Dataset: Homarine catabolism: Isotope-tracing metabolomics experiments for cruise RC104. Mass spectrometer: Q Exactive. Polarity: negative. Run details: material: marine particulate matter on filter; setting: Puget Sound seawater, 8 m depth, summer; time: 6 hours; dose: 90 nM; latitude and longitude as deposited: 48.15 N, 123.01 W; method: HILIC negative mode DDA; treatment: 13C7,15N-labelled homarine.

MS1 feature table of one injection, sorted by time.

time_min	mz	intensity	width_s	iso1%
0.08	105.988	5.6e4	16	-
0.10	211.278	5.2e4	6	-
0.10	98.932	1.7e4	21	-
0.10	212.237	1.3e4	10	-
0.12	94.964	1.1e5	22	-
0.17	61.036	3.3e4	9	-
0.19	117.019	1.4e4	18	-
0.25	61.115	3.1e4	6	-
0.31	337.330	1.4e4	29	-
0.38	61.115	8.1e4	12	-
0.40	122.946	1.3e4	12	-
0.43	115.039	1.4e4	16	-
0.45	211.279	5.2e4	37	-
0.45	212.133	2.8e4	10	-
0.48	96.055	5.0e4	40	-
0.48	160.051	2.4e4	16	-
0.48	119.024	2.0e4	9	-
0.48	156.056	1.9e4	11	-
0.48	138.030	1.8e4	34	-
0.48	160.062	1.7e4	51	-
0.48	140.045	1.3e4	9	-
0.48	116.034	1.2e4	10	-
0.49	130.040	8.5e4	21	-
0.49	131.035	7.7e4	31	-
0.49	61.017	6.1e4	5	-
0.49	147.066	6.0e4	37	-
0.49	149.046	3.2e4	18	-
0.49	121.028	2.1e4	9	-
0.49	211.911	1.7e4	17	-
0.49	96.044	1.7e4	11	-
0.49	185.082	1.6e4	16	-
0.49	117.019	1.5e4	15	-
0.49	297.153	1.3e4	18	-
0.49	191.093	1.3e4	51	-
0.52	212.237	2.0e4	12	-
0.52	312.011	1.5e4	36	-
0.54	112.984	2.0e4	19	-
0.54	128.034	1.2e4	12	-
0.56	133.051	7.5e4	47	-
0.56	84.027	1.8e4	30	-
0.58	124.000	2.0e4	41	-
0.58	211.786	1.5e4	22	-
0.60	198.078	3.0e4	14	-
0.60	201.077	1.5e4	21	-
0.62	212.017	4.1e4	24	-
0.62	187.062	1.7e4	22	-
0.62	61.026	1.7e4	25	-
0.62	129.054	1.3e4	12	-
0.65	212.361	1.5e4	22	-
0.67	146.054	1.7e4	17	-
0.67	158.071	1.5e4	22	-
0.67	184.062	1.5e4	31	-
0.67	143.070	1.2e4	7	-
0.69	61.036	4.6e4	15	-
0.69	91.021	4.2e4	45	-
0.69	121.028	2.2e4	9	-
0.71	115.005	1.7e4	31	-
0.71	120.019	1.6e4	21	-
0.73	61.115	8.5e4	17	-
0.75	61.036	2.4e4	13	-
0.75	67.029	1.5e4	11	-
0.75	158.955	1.3e4	40	-
0.79	139.974	2.5e4	75	-
0.79	95.060	1.6e4	51	-
0.82	108.038	1.6e4	35	-
0.82	140.045	1.6e4	31	-
0.82	122.945	1.2e4	38	-
0.84	141.000	8.6e4	42	-
0.84	133.944	1.4e4	59	-
0.84	312.901	1.3e4	22	-
0.86	121.028	2.0e4	13	-
0.86	61.002	1.9e4	50	-
0.86	164.082	1.3e4	12	-
0.88	61.115	7.8e4	5	-
0.90	144.974	5.8e4	183	-
0.90	61.008	1.3e4	22	-
0.92	244.905	5.3e4	74	-
0.92	61.002	1.6e4	23	-
0.92	115.014	1.2e4	9	-
0.95	204.912	5.6e4	78	-
0.97	61.017	3.5e4	25	-
0.97	416.841	1.9e4	68	-
0.97	312.011	1.5e4	47	-
0.99	211.911	1.4e4	11	-
1.01	141.000	7.3e4	11	-
1.01	211.066	1.8e4	20	-
1.01	294.179	1.5e4	38	-
1.01	178.933	1.4e4	62	-
1.01	61.003	1.3e4	24	-
1.01	115.006	1.3e4	59	-
1.01	156.942	1.2e4	16	-
1.04	246.929	2.4e4	52	-
1.06	166.956	6.2e4	118	-
1.06	212.237	1.4e4	34	-
1.06	158.071	1.3e4	19	-
1.06	216.088	1.2e4	19	-
1.08	119.060	2.3e4	12	-
1.08	203.093	1.5e4	16	-
1.08	135.030	1.4e4	8	-
1.10	61.115	9.5e4	8	-
1.10	160.051	2.5e4	8	-
1.10	190.072	2.3e4	15	-
1.10	107.037	2.1e4	45	-
1.10	148.062	1.4e4	8	-
1.13	80.010	8.9e4	143	-
1.13	294.903	7.3e4	80	-
1.13	211.279	5.5e4	9	-
1.13	212.874	5.4e4	13	-
1.13	212.016	3.9e4	13	-
1.13	350.870	2.7e4	26	-
1.13	265.157	1.5e4	51	-
1.15	334.896	4.1e4	54	-
1.15	95.984	1.8e4	89	-
1.15	268.924	1.7e4	21	-
1.15	92.032	1.4e4	50	-
1.17	310.877	3.1e4	52	-
1.17	104.024	1.5e4	17	-
1.17	67.029	1.4e4	6	-
1.17	84.027	1.4e4	23	-
1.19	114.900	2.0e4	23	-
1.19	313.909	1.6e4	21	-
1.19	506.831	1.2e4	20	-
1.23	400.867	2.9e4	51	-
1.23	121.028	2.7e4	12	-
1.23	98.932	1.4e4	17	-
1.23	145.970	1.3e4	47	-
1.26	61.017	5.1e4	7	-
1.26	114.935	1.2e4	32	-
1.28	211.911	1.9e4	5	-
1.28	236.105	1.3e4	12	-
1.30	165.040	1.6e4	21	-
1.30	401.027	1.3e4	14	-
1.30	377.983	1.2e4	16	-
1.30	61.003	1.2e4	18	-
1.33	429.072	2.7e4	13	-
1.35	365.060	9.3e4	17	-
1.35	415.057	3.5e4	19	-
1.35	297.153	1.5e4	41	-
1.35	61.020	1.3e4	6	-
1.37	379.076	2.0e4	20	-
1.39	61.115	7.2e4	5	-
1.39	211.278	4.4e4	9	-
1.39	185.082	1.7e4	37	-
1.39	279.127	1.5e4	10	-
1.39	479.069	1.5e4	17	-
1.41	61.017	2.5e4	8	-
1.41	331.058	1.9e4	24	-
1.41	353.009	1.7e4	16	-
1.41	385.154	1.6e4	8	-
1.43	387.169	5.7e4	13	-
1.43	445.210	3.0e4	22	-
1.43	251.051	2.9e4	13	-
1.43	121.028	2.0e4	12	-
1.43	236.096	1.9e4	12	-
1.43	305.082	1.3e4	26	-
1.46	138.030	2.0e4	9	-
1.46	381.055	2.0e4	21	-
1.46	140.045	1.6e4	11	-
1.46	120.019	1.4e4	25	-
1.46	187.062	1.2e4	22	-
1.47	241.144	1.6e4	11	-
1.47	195.069	1.4e4	11	-
1.47	265.148	1.3e4	17	-
1.50	141.000	7.5e4	30	-
1.50	125.898	2.1e4	82	-
1.50	103.998	1.8e4	33	-
1.50	212.025	1.7e4	128	-
1.50	134.865	1.5e4	90	-
1.52	329.127	7.0e4	11	-
1.52	80.964	5.1e4	76	-
1.52	203.013	3.2e4	12	-
1.52	162.981	2.4e4	11	-
1.52	139.017	2.0e4	11	-
1.52	327.112	1.5e4	13	-
1.52	557.154	1.3e4	16	-
1.54	157.051	4.9e4	5	-
1.54	147.066	4.3e4	14	-
1.54	207.066	2.6e4	28	-
1.54	133.040	2.4e4	21	-
1.54	158.046	1.5e4	24	-
1.54	267.046	1.5e4	13	-
1.54	127.896	1.5e4	98	-
1.54	94.912	1.3e4	65	-
1.57	119.010	2.0e4	11	-
1.57	160.051	1.7e4	17	-
1.57	164.046	1.4e4	16	-
1.57	221.045	1.2e4	15	-
1.59	141.000	8.1e4	54	-
1.59	146.965	6.1e4	26	-
1.59	449.202	2.8e4	17	-
1.59	317.042	2.6e4	18	-
1.59	267.123	1.5e4	11	-
1.61	171.138	6.6e4	28	-
1.61	61.017	4.8e4	14	-
1.61	225.112	4.7e4	10	-
1.61	211.911	1.6e4	24	-
1.61	505.229	1.5e4	14	-
1.61	209.094	1.3e4	12	-
1.63	165.040	8.3e4	19	-
1.63	158.071	1.3e4	12	-
1.63	174.078	1.3e4	17	-
1.63	164.082	1.3e4	17	-
1.63	160.014	1.2e4	18	-
1.66	61.115	8.7e4	9	-
1.66	173.005	5.2e4	13	-
1.66	211.278	5.0e4	12	-
1.66	74.023	1.9e4	38	-
1.66	221.081	1.7e4	54	-
1.66	427.091	1.5e4	13	-
1.68	199.097	4.1e4	12	-
1.68	134.864	2.2e4	25	-
1.68	207.029	1.9e4	41	-
1.68	459.187	1.7e4	16	-
1.68	99.044	1.6e4	10	-
1.70	271.086	4.1e4	17	-
1.70	212.017	4.0e4	73	-
1.70	199.043	2.1e4	14	-
1.70	129.015	2.0e4	14	-
1.70	61.002	1.8e4	24	-
1.70	96.984	1.5e4	82	-
1.70	136.862	1.4e4	63	-
1.72	61.001	1.0e5	9	-
1.72	212.132	3.5e4	16	-
1.72	239.092	2.0e4	39	-
1.72	281.103	1.9e4	11	-
1.74	185.005	2.1e4	20	-
1.74	179.070	2.0e4	20	-
1.74	253.071	1.9e4	31	-
1.74	433.171	1.9e4	16	-
1.74	371.134	1.7e4	22	-
1.74	315.108	1.7e4	7	-
1.74	89.041	1.7e4	24	-
1.74	61.006	1.6e4	45	-
1.74	245.066	1.6e4	11	-
1.74	181.050	1.4e4	16	-
1.74	294.179	1.3e4	40	-
1.74	403.161	1.3e4	22	-
1.76	173.022	5.5e4	16	-
1.76	147.084	4.1e4	24	-
1.76	195.102	2.5e4	22	-
1.76	312.011	1.7e4	16	-
1.76	196.170	1.6e4	35	-
1.76	319.139	1.5e4	15	-
1.76	234.044	1.5e4	7	-
1.78	179.034	6.7e4	13	-
1.78	61.017	4.5e4	5	-
1.78	193.014	2.1e4	21	-
1.78	193.050	1.9e4	16	-
1.81	80.915	3.7e4	47	-
1.81	375.166	1.6e4	24	-
1.81	405.143	1.3e4	13	-
1.81	295.118	1.2e4	13	-
1.83	212.094	8.0e4	13	-
1.83	76.987	3.8e4	7	-
1.83	153.021	2.6e4	7	-
1.83	182.930	1.3e4	54	-
1.83	160.953	1.3e4	49	-
1.85	131.035	1.1e5	5	-
1.85	163.061	1.1e5	5	-
1.85	148.051	1.1e5	13	-
1.85	122.035	9.4e4	5	-
1.85	150.066	9.4e4	15	-
1.85	171.067	8.6e4	5	-
1.85	147.066	7.4e4	15	-
1.85	157.051	6.7e4	15	-
1.85	159.067	6.3e4	13	-
1.85	159.006	5.2e4	23	-
1.85	177.077	5.0e4	11	-
1.85	175.062	4.6e4	11	-
1.85	198.078	4.2e4	5	-
1.85	121.039	3.9e4	13	-
1.85	189.077	3.7e4	19	-
1.85	172.957	3.6e4	11	-
1.85	144.056	3.6e4	15	-
1.85	172.062	3.3e4	9	-
1.85	108.019	3.2e4	12	-
1.85	180.045	3.1e4	7	-
1.85	161.046	2.9e4	5	-
1.85	173.046	2.7e4	19	-
1.85	119.060	2.7e4	4	-
1.85	133.040	2.5e4	11	-
1.85	160.062	2.4e4	9	-
1.85	162.077	2.4e4	7	-
1.85	200.093	2.2e4	11	-
1.85	159.025	2.2e4	22	-
1.85	174.078	2.1e4	11	-
1.85	202.073	2.0e4	12	-
1.85	152.045	1.8e4	45	-
1.85	156.056	1.7e4	27	-
1.85	138.030	1.7e4	16	-
1.85	187.061	1.6e4	23	-
1.85	94.040	1.5e4	9	-
1.85	71.013	1.3e4	46	-
1.88	212.055	9.9e4	15	-
1.88	225.007	3.6e4	28	-
1.88	505.192	2.7e4	20	-
1.88	144.110	2.4e4	16	-
1.88	165.018	2.0e4	8	-
1.88	61.025	1.9e4	110	-
1.88	435.187	1.8e4	19	-
1.88	99.044	1.5e4	41	-
1.88	157.010	1.4e4	27	-
1.88	457.171	1.3e4	17	-
1.88	267.124	1.3e4	19	-
1.90	197.081	4.6e4	39	-
1.90	117.091	3.7e4	15	-
1.90	153.091	1.7e4	20	-
1.90	132.019	1.4e4	44	-
1.92	121.028	3.4e4	9	-
1.94	130.040	9.0e4	15	-
1.94	123.901	6.4e4	156	-
1.94	225.076	4.1e4	15	-
1.94	135.055	2.0e4	28	-
1.94	190.073	1.6e4	11	-
1.94	225.089	1.6e4	11	-
1.94	144.044	1.4e4	21	-
1.94	166.061	1.2e4	8	-
1.94	69.008	1.2e4	13	-
1.96	253.030	2.3e4	15	-
1.96	421.171	2.1e4	11	-
1.96	143.070	1.8e4	21	-
1.96	151.075	1.8e4	37	-
1.96	120.019	1.7e4	12	-
1.96	213.160	1.7e4	18	-
1.96	139.075	1.6e4	32	-
1.96	140.045	1.5e4	30	-
1.96	253.144	1.4e4	12	-
1.96	94.003	1.2e4	11	-
1.98	61.115	1.1e5	16	-
1.98	333.119	5.3e4	18	24
1.98	61.017	3.4e4	9	-
1.98	329.124	2.5e4	19	-
1.98	117.054	1.7e4	73	-
1.98	247.004	1.5e4	20	-
1.98	95.060	1.3e4	18	-
1.98	239.056	1.3e4	19	-
2.01	183.011	5.6e4	20	-
2.01	159.084	2.2e4	24	-
2.01	241.108	1.9e4	28	-
2.03	80.915	5.2e4	93	-
2.03	273.098	3.5e4	31	-
2.03	153.022	3.1e4	20	-
2.03	212.133	3.1e4	15	-
2.03	145.086	2.9e4	20	-
2.03	112.984	2.5e4	30	-
2.03	242.176	2.0e4	12	-
2.03	173.117	1.8e4	15	-
2.05	213.056	1.2e4	16	-
2.07	61.115	8.8e4	7	-
2.07	211.278	5.2e4	6	-
2.07	514.324	2.1e4	27	-
2.07	177.091	1.4e4	16	-
2.10	110.023	1.7e4	42	-
2.10	110.043	1.5e4	35	-
2.12	66.008	1.5e4	22	-
2.15	255.087	6.9e4	15	-
2.15	199.006	6.4e4	18	-
2.15	171.102	6.3e4	23	-
2.15	105.054	3.7e4	15	-
2.15	253.108	1.6e4	38	-
2.15	167.070	1.5e4	45	-
2.17	193.107	5.4e4	16	-
2.17	181.017	2.1e4	16	-
2.17	158.955	1.5e4	41	-
2.19	145.051	1.1e5	14	-
2.19	375.129	6.2e4	16	-
2.19	180.033	6.1e4	16	-
2.19	107.049	1.9e4	38	-
2.19	451.329	1.5e4	19	-
2.19	162.077	1.5e4	11	-
2.19	228.160	1.5e4	11	-
2.21	211.279	4.9e4	9	-
2.21	121.028	3.9e4	15	-
2.21	100.039	2.7e4	24	-
2.21	149.060	2.3e4	21	-
2.21	136.003	1.6e4	20	-
2.23	129.054	2.8e4	22	-
2.23	61.003	1.7e4	45	-
2.23	61.036	1.7e4	13	-
2.25	61.016	4.8e4	8	-
2.25	125.023	2.7e4	29	-
2.25	84.027	1.3e4	11	-
2.25	190.072	1.2e4	8	-
2.28	212.094	1.1e5	32	-
2.28	305.124	9.4e4	11	-
2.28	74.992	3.9e4	24	-
2.28	338.245	3.6e4	19	-
2.28	401.240	2.8e4	16	-
2.28	153.018	1.9e4	17	-
2.28	217.017	1.7e4	8	-
2.28	196.024	1.5e4	27	-
2.28	137.060	1.4e4	32	-
2.28	360.239	1.4e4	12	-
2.28	297.153	1.2e4	47	-
2.30	61.017	4.9e4	19	-
2.30	373.080	3.5e4	11	-
2.30	223.061	2.7e4	12	-
2.30	351.102	2.6e4	12	-
2.32	131.035	5.9e4	20	-
2.32	159.066	4.6e4	7	-
